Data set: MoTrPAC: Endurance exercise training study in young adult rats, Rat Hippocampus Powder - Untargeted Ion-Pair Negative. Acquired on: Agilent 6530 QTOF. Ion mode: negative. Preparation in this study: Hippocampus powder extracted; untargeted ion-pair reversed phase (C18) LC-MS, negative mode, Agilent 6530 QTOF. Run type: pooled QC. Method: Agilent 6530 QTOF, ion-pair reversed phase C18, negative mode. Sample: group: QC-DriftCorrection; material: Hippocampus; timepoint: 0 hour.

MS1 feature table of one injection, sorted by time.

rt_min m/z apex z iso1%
7.15 178.885 1.7e3 - -
7.15 930.055 1.6e3 1 60
7.15 856.099 1.6e3 1 41
7.15 864.126 1.6e3 - -
7.15 1086.136 1.5e3 - -
7.15 1138.621 1.1e3 - -
7.15 459.031 1.0e3 - -
7.17 1016.139 3.0e3 - -
7.17 652.047 2.7e3 - -
7.17 894.050 2.5e3 1 44
7.17 612.070 1.9e3 - -
7.17 908.071 1.8e3 - -
7.17 812.045 1.4e3 - -
7.17 1131.617 1.2e3 2 110
7.17 1023.622 1.1e3 - -
7.17 730.090 1.1e3 - -
7.17 1131.237 1.0e3 - -
7.17 577.033 9.4e2 - -
7.17 1068.625 9.3e2 - -
7.19 601.079 2.4e3 2 53
7.19 645.042 1.8e3 - -
7.19 408.013 1.2e3 - -
7.20 1064.627 2.8e3 2 67
7.20 1012.631 2.7e3 2 87
7.20 982.151 2.3e3 1 50
7.20 954.612 2.3e3 2 72
7.22 720.055 4.3e3 1 35
7.22 1015.640 3.1e3 1 44
7.22 578.026 2.5e3 - -
7.22 820.091 1.9e3 - -
7.22 809.155 1.4e3 - -
7.22 916.037 1.1e3 - -
7.22 943.624 1.0e3 - -
7.22 772.100 1.0e3 - -
7.24 638.024 3.9e3 1 22
7.24 576.031 3.6e3 - -
7.24 952.138 1.8e3 1 35
7.24 764.032 1.4e3 - -
7.24 196.030 1.3e3 - -
7.24 766.087 1.1e3 - -
7.25 726.041 2.1e3 - -
7.25 674.338 1.3e3 - -
7.25 1024.123 1.2e3 - -
7.25 804.046 1.1e3 - -
7.25 1087.137 1.1e3 - -
7.25 328.935 1.1e3 - -
7.27 1141.105 1.7e3 - -
7.27 508.108 1.5e3 - -
7.27 1177.161 1.4e3 - -
7.27 603.048 1.3e3 - -
7.27 660.010 1.2e3 - -
7.27 863.105 1.1e3 - -
7.27 655.993 1.1e3 - -
7.29 1105.109 1.6e3 1 79
7.29 566.106 1.5e3 - -
7.30 747.080 4.5e3 1 37
7.30 692.112 2.3e3 1 35
7.30 629.128 1.1e3 - -
7.30 1041.071 9.5e2 - -
7.32 645.095 3.7e3 1 31
7.32 259.023 2.9e3 - -
7.32 61.989 2.8e3 - -
7.32 1023.102 2.5e3 - -
7.32 1029.115 2.0e3 1 47
7.32 667.078 1.3e3 - -
7.32 404.047 1.3e3 - -
7.32 1042.077 1.1e3 - -
7.32 798.031 1.0e3 - -
7.32 1078.088 1.0e3 - -
7.34 519.053 2.8e3 - -
7.34 604.056 2.2e3 - -
7.34 1127.093 2.0e3 1 44
7.34 358.947 1.4e3 - -
7.34 502.014 1.1e3 - -
7.35 1064.067 1.5e3 - -
7.35 960.081 1.3e3 - -
7.35 1065.088 1.3e3 - -
7.37 966.094 1.4e3 1 58
7.37 480.985 1.3e3 - -
7.37 426.030 1.2e3 - -
7.40 504.999 1.5e3 - -
7.40 587.005 1.3e3 - -
7.40 520.992 1.1e3 - -
7.40 508.029 9.7e2 - -
7.40 119.948 9.3e2 - -
7.44 422.998 2.1e3 - -
7.44 580.986 9.8e2 - -
7.45 552.066 1.6e3 - -
7.47 103.004 3.2e3 - -
7.47 496.993 1.4e3 - -
7.47 574.044 1.1e3 - -
7.47 474.967 1.0e3 - -
7.49 459.031 2.1e3 - -
7.49 601.108 1.5e3 - -
7.49 584.974 1.3e3 - -
7.49 600.980 1.0e3 - -
7.50 1024.008 2.8e3 1 28
7.50 481.003 2.7e3 - -
7.50 465.002 1.8e3 - -
7.50 733.000 1.3e3 - -
7.50 600.970 1.2e3 - -
7.50 1008.010 1.1e3 - -
7.52 229.011 3.2e3 - -
7.52 606.996 2.0e3 - -
7.52 580.128 1.8e3 - -
7.52 550.112 1.2e3 - -
7.52 590.996 1.2e3 - -
7.54 350.110 1.9e3 - -
7.54 87.009 1.6e3 - -
7.54 281.082 9.4e2 - -
7.55 213.002 1.3e3 - -
7.57 955.967 1.0e3 - -
7.58 630.992 1.0e3 - -
7.60 532.991 1.2e3 - -
7.60 572.985 1.2e3 - -
7.62 217.005 1.1e3 - -
7.62 560.955 1.0e3 - -
7.62 1037.934 1.0e3 - -
7.62 374.993 9.5e2 - -
7.62 503.041 9.3e2 - -
7.63 171.987 1.3e3 - -
7.63 381.011 1.0e3 - -
7.65 463.012 1.5e3 - -
7.65 587.004 1.2e3 - -
7.65 580.983 1.2e3 - -
7.65 372.171 1.1e3 - -
7.65 378.188 1.1e3 - -
7.65 234.976 1.0e3 - -
7.67 116.929 4.2e3 - -
7.67 59.015 2.2e3 - -
7.67 505.000 1.9e3 - -
7.67 214.182 1.5e3 - -
7.68 422.999 1.6e3 - -
7.68 400.079 1.2e3 - -
7.68 131.945 1.2e3 - -
7.68 498.984 1.2e3 - -
7.68 704.119 1.2e3 - -
7.68 533.005 1.0e3 - -
7.68 562.999 9.5e2 - -
7.68 669.005 9.4e2 - -
7.70 363.008 2.5e3 - -
7.70 607.024 2.3e3 - -
7.70 520.996 2.2e3 - -
7.70 378.098 2.1e3 - -
7.70 132.924 1.6e3 - -
7.70 638.999 1.3e3 - -
7.70 726.984 1.2e3 - -
7.70 622.986 1.2e3 - -
7.70 303.033 1.2e3 - -
7.70 684.995 1.1e3 - -
7.70 99.926 9.9e2 - -
7.70 511.226 9.9e2 - -
7.70 611.145 9.8e2 - -
7.72 325.015 3.4e3 - -
7.72 438.994 2.9e3 - -
7.72 585.043 2.8e3 - -
7.72 638.128 2.7e3 1 29
7.72 489.039 2.4e3 - -
7.72 527.009 2.2e3 - -
7.72 602.999 2.0e3 - -
7.72 889.034 1.8e3 - -
7.72 496.194 1.8e3 - -
7.72 660.109 1.6e3 - -
7.72 511.020 1.5e3 - -
7.72 563.058 1.5e3 - -
7.72 609.016 1.4e3 - -
7.72 423.027 1.3e3 - -
7.72 588.083 1.1e3 - -
7.72 845.073 9.5e2 - -
7.72 542.980 9.3e2 - -
7.73 541.034 3.1e3 - -
7.73 445.010 2.6e3 - -
7.73 801.065 2.0e3 - -
7.73 584.997 1.6e3 - -
7.73 823.045 1.3e3 1 43
7.73 480.986 1.2e3 - -
7.73 578.194 1.1e3 - -
7.73 358.947 9.5e2 - -
7.75 78.960 1.3e3 - -
7.75 1052.951 1.2e3 - -
7.75 467.054 1.2e3 - -
7.75 955.971 9.7e2 - -
7.75 570.956 9.5e2 - -
7.75 548.097 9.3e2 - -
7.77 429.021 4.3e3 - -
7.77 451.003 3.9e3 - -
7.77 168.991 2.9e3 - -
7.77 711.033 2.4e3 - -
7.77 982.015 1.2e3 - -
7.78 268.916 3.5e3 - -
7.78 733.016 2.0e3 - -
7.78 620.998 1.9e3 - -
7.78 338.989 1.6e3 - -
7.78 642.985 1.2e3 - -
7.78 924.995 1.1e3 - -
7.78 535.981 9.7e2 - -
7.82 96.970 2.1e3 - -
7.83 775.036 2.2e3 - -
7.83 797.020 1.8e3 - -
7.83 887.050 9.8e2 - -
7.85 605.041 4.1e3 1 21
7.85 685.009 2.7e3 - -
7.85 503.000 2.5e3 - -
7.85 706.992 2.0e3 - -
7.85 536.990 1.5e3 - -
7.85 627.066 1.4e3 - -
7.85 959.000 1.3e3 - -
7.87 422.954 3.5e3 - -
7.87 691.028 3.5e3 1 33
7.87 449.057 3.0e3 1 26
7.87 511.037 2.8e3 - -
7.87 1163.078 2.5e3 1 44
7.87 1053.005 2.3e3 - -
7.87 553.047 2.2e3 - -
7.87 599.987 2.2e3 - -
7.87 1121.051 1.5e3 - -
7.87 745.028 1.4e3 - -
7.87 713.013 1.1e3 - -
7.87 1033.029 1.0e3 - -
7.87 1143.032 9.9e2 - -
7.87 791.968 9.8e2 - -
7.88 929.075 4.0e3 1 39
7.88 951.058 3.7e3 - -
7.88 1031.030 2.8e3 - -
7.88 1009.047 2.7e3 - -
7.88 1185.060 2.7e3 1 45
7.88 767.021 2.3e3 - -
7.88 789.004 2.2e3 - -
7.88 429.989 2.1e3 - -
7.88 405.032 1.8e3 - -
7.88 427.015 1.7e3 - -
7.88 769.991 1.4e3 - -
7.88 471.040 1.4e3 - -
7.88 946.010 1.4e3 - -
7.88 1113.033 1.3e3 - -
7.88 967.021 1.3e3 - -
7.88 1116.009 1.2e3 - -
7.88 1037.042 1.2e3 - -
7.88 1135.021 1.2e3 - -
7.88 612.988 1.1e3 - -
7.88 442.986 1.1e3 - -
7.88 748.006 1.1e3 - -
7.90 345.011 4.2e3 - -
7.90 754.024 3.5e3 - -
7.90 420.998 3.4e3 - -
7.90 1100.045 1.7e3 1 62
7.90 492.983 1.6e3 - -
7.90 423.968 1.4e3 - -
7.90 575.028 1.1e3 - -
7.97 1056.041 4.6e3 1 38
7.97 1078.022 3.1e3 1 49
7.97 983.926 2.2e3 - -
7.97 1019.054 2.1e3 - -
7.97 1032.030 1.5e3 - -
7.97 1041.032 1.5e3 - -
7.97 1010.049 1.3e3 1 59
7.97 59.011 1.2e3 - -
7.97 1197.973 9.7e2 - -
7.98 1034.061 4.2e3 1 44
7.98 1071.051 3.8e3 - -
7.98 1065.044 2.9e3 - -
7.98 1093.036 2.4e3 - -
7.98 268.898 2.1e3 - -
7.98 1178.009 1.5e3 - -
7.98 324.010 1.4e3 - -
7.98 923.993 9.5e2 - -
8.00 1049.070 4.4e3 1 44
8.00 517.001 4.0e3 1 26
8.00 754.008 3.2e3 - -
8.00 717.019 3.0e3 1 33
8.00 1043.059 2.2e3 1 62
8.00 902.009 2.0e3 - -
8.00 1087.024 1.7e3 - -
8.00 1124.011 1.7e3 - -
8.00 466.003 1.6e3 - -
8.00 1065.575 1.6e3 - -
8.00 1085.071 1.2e3 - -
8.00 790.997 1.0e3 - -
8.02 817.000 4.3e3 1 35
8.02 1084.572 2.5e3 - -
8.02 1073.580 2.3e3 - -
8.02 910.560 2.2e3 - -
8.02 902.552 1.6e3 - -
8.02 1098.059 1.6e3 - -
8.02 1095.563 1.5e3 - -
8.02 939.004 1.3e3 - -
8.02 985.065 1.2e3 - -
8.02 1077.074 1.0e3 - -
8.02 1113.548 9.7e2 - -
8.02 1072.559 9.6e2 - -
8.02 738.999 9.5e2 - -
8.03 1134.046 2.7e3 - -
8.03 763.008 2.6e3 - -
8.03 1119.044 2.3e3 1 42
8.03 749.041 2.2e3 - -
8.03 461.944 1.7e3 - -
8.03 825.989 1.6e3 - -
8.03 348.063 1.5e3 - -
8.03 847.978 1.4e3 - -
8.03 1081.591 1.4e3 - -
8.03 1154.032 1.1e3 - -
8.03 446.936 1.1e3 - -
8.03 845.006 1.1e3 - -
8.03 801.989 1.0e3 - -
8.05 918.045 1.7e3 - -
8.08 817.057 4.2e3 - -
8.08 1112.144 2.9e3 - -
8.08 363.053 2.4e3 - -
8.08 717.071 2.3e3 1 27
8.08 911.027 1.2e3 - -
8.08 268.915 1.1e3 - -
8.08 755.064 1.1e3 - -
8.08 952.024 9.6e2 - -
8.08 542.022 9.5e2 - -
8.08 446.965 9.4e2 - -
8.08 713.113 9.3e2 - -
8.10 867.050 2.2e3 1 25
8.10 848.038 1.9e3 - -
8.10 1148.100 1.7e3 - -
8.10 348.042 1.7e3 - -
8.10 854.047 1.3e3 - -
8.10 770.072 1.2e3 - -
8.10 1124.091 1.2e3 - -
8.10 1140.096 1.1e3 - -
8.10 469.012 1.1e3 - -
8.12 917.046 2.1e3 - -
8.12 59.015 1.2e3 - -
8.13 699.075 1.7e3 - -
8.13 1106.098 1.4e3 - -
8.13 505.001 1.0e3 - -
8.13 1062.137 9.6e2 - -
8.17 721.055 1.4e3 - -
8.25 587.004 9.8e2 - -
8.27 611.144 1.1e3 - -
8.28 507.974 9.3e2 - -
8.33 513.255 1.6e3 - -
8.37 130.945 1.7e3 - -
8.37 1051.947 1.1e3 - -
8.38 463.010 1.4e3 - -
8.38 422.996 1.1e3 - -
8.38 658.261 1.0e3 1 47
8.47 535.019 2.0e3 - -
8.48 813.073 4.5e3 - -
8.48 794.062 3.9e3 - -
8.48 899.623 3.5e3 - -
8.48 1101.119 3.0e3 - -
8.48 907.610 2.0e3 - -
8.48 466.014 1.4e3 - -
8.48 451.044 9.8e2 - -
8.50 429.062 3.7e3 - -
8.50 368.039 3.5e3 - -
8.50 1074.157 3.2e3 - -
8.50 885.626 2.9e3 2 58
8.50 707.136 2.6e3 - -
8.50 670.093 1.9e3 - -
8.50 64.584 1.7e3 - -
8.50 319.038 1.7e3 - -
8.50 65.234 1.7e3 - -
8.50 81.991 1.5e3 - -
8.50 63.507 1.2e3 - -
8.50 103.547 1.1e3 - -
8.50 54.501 1.1e3 - -
8.50 82.885 9.9e2 - -
8.50 751.037 9.3e2 - -
8.52 59.880 4.5e3 - -
8.52 1070.151 4.2e3 2 79
8.52 60.037 3.1e3 - -
8.52 61.697 3.0e3 - -
8.52 60.065 2.7e3 - -
8.52 80.507 2.6e3 - -
8.52 102.108 2.2e3 - -
8.52 63.374 2.2e3 - -
8.52 100.807 2.2e3 - -
8.52 61.221 2.2e3 - -
8.52 61.537 2.1e3 - -
8.52 81.931 1.9e3 - -
8.52 64.636 1.8e3 - -
8.52 666.099 1.4e3 - -
8.52 62.175 1.4e3 - -
8.52 609.130 1.4e3 - -
8.52 126.579 1.3e3 - -
8.52 107.578 1.3e3 - -
8.52 576.074 1.3e3 - -
8.52 61.961 1.3e3 - -
8.52 60.958 1.2e3 - -
8.52 61.274 1.2e3 - -
8.52 126.684 1.2e3 - -
8.52 65.070 1.2e3 - -
8.52 889.634 1.2e3 - -
8.52 537.081 1.1e3 - -
8.52 90.768 9.9e2 - -
8.52 64.827 9.6e2 - -
8.52 126.792 9.5e2 - -
8.53 60.010 3.6e3 - -
8.53 59.802 3.5e3 - -
8.53 79.267 3.5e3 - -
8.53 61.167 3.3e3 - -
8.53 61.115 3.3e3 - -
8.53 60.116 3.2e3 - -
8.53 61.063 3.2e3 - -
